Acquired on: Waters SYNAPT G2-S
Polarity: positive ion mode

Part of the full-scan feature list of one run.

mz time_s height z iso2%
411.094 244 4.7e2 - -
87.091 244 3.8e2 - -
1095.269 245 7.2e2 - -
1131.258 245 6.0e2 - -
1098.270 245 4.6e2 - -
297.138 246 6.1e2 - -
265.193 246 5.7e2 - -
221.077 246 3.9e2 - -
1095.279 248 6.1e2 1 -
427.063 248 5.6e2 - -
949.231 250 6.6e2 1 -
429.104 251 5.9e2 - -
1024.252 251 5.6e2 - -
237.058 251 3.8e2 - -
1021.266 251 5.8e2 - -
1131.268 251 4.6e2 - -
873.215 253 7.8e2 - -
1057.230 253 3.8e2 - -
324.182 253 5.4e2 - -
240.259 253 5.4e2 - -
550.606 253 4.8e2 - -
1128.264 253 7.5e2 - -
1096.270 253 7.2e2 - -
469.165 253 6.0e2 - -
876.224 253 5.9e2 - -
550.601 253 4.8e2 - -
1097.251 254 3.8e2 - -
258.271 254 4.0e2 - -
551.607 254 3.9e2 - -
214.249 254 5.5e2 - -
147.045 254 3.9e2 - -
799.212 256 7.1e2 1 -
103.020 256 8.2e2 - -
538.141 256 7.7e2 - -
801.209 257 4.5e2 - -
113.004 257 8.2e2 - -
983.229 257 7.8e2 - -
230.240 257 4.6e2 - -
427.061 257 3.8e2 - -
101.005 257 4.7e2 - -
1130.247 257 4.6e2 - -
800.208 257 4.6e2 - -
710.172 257 4.2e2 - -
98.975 258 4.1e2 - -
836.198 258 5.5e2 1 -
1169.282 258 5.3e2 1 -
877.220 258 4.2e2 - -
221.075 259 4.5e2 - -
242.276 259 4.4e2 - -
982.217 259 4.3e2 - -
347.168 263 4.4e2 - -
411.096 264 7.0e2 - -
800.216 264 3.8e2 - -
981.244 264 6.9e2 - -
1170.276 264 5.2e2 1 -
1025.258 264 4.4e2 - -
1132.254 264 4.4e2 - -
134.024 265 4.5e2 - -
1130.270 266 5.9e2 - -
908.233 266 4.2e2 - -
252.026 266 3.9e2 - -
337.083 266 7.5e2 - -
983.236 266 7.1e2 - -
688.170 266 5.1e2 - -
910.213 266 4.9e2 - -
537.144 266 8.2e2 - -
240.261 266 6.8e2 - -
835.187 266 4.2e2 - -
262.051 266 4.2e2 - -
799.204 266 3.8e2 - -
262.054 267 6.4e2 - -
252.029 267 4.8e2 - -
950.242 267 6.6e2 - -
361.080 267 5.2e2 - -
182.187 267 4.1e2 - -
214.248 268 7.3e2 - -
163.038 268 6.7e2 - -
984.219 268 4.6e2 - -
136.008 268 4.3e2 - -
132.014 268 3.8e2 - -
1128.267 268 7.2e2 - -
281.143 268 5.0e2 - -
1097.262 268 4.7e2 - -
250.073 268 4.1e2 - -
265.038 268 3.8e2 - -
337.086 269 6.7e2 - -
1095.283 269 4.0e2 - -
265.196 269 3.7e2 - -
1095.269 270 7.8e2 - -
136.010 270 4.3e2 - -
537.142 270 8.3e2 - -
980.241 270 6.8e2 - -
1056.255 270 6.0e2 - -
107.015 270 6.8e2 - -
487.485 270 4.1e2 - -
263.049 270 4.0e2 - -
463.084 271 4.2e2 - -
127.085 271 3.8e2 - -
447.114 271 7.2e2 - -
1024.257 271 6.1e2 1 -
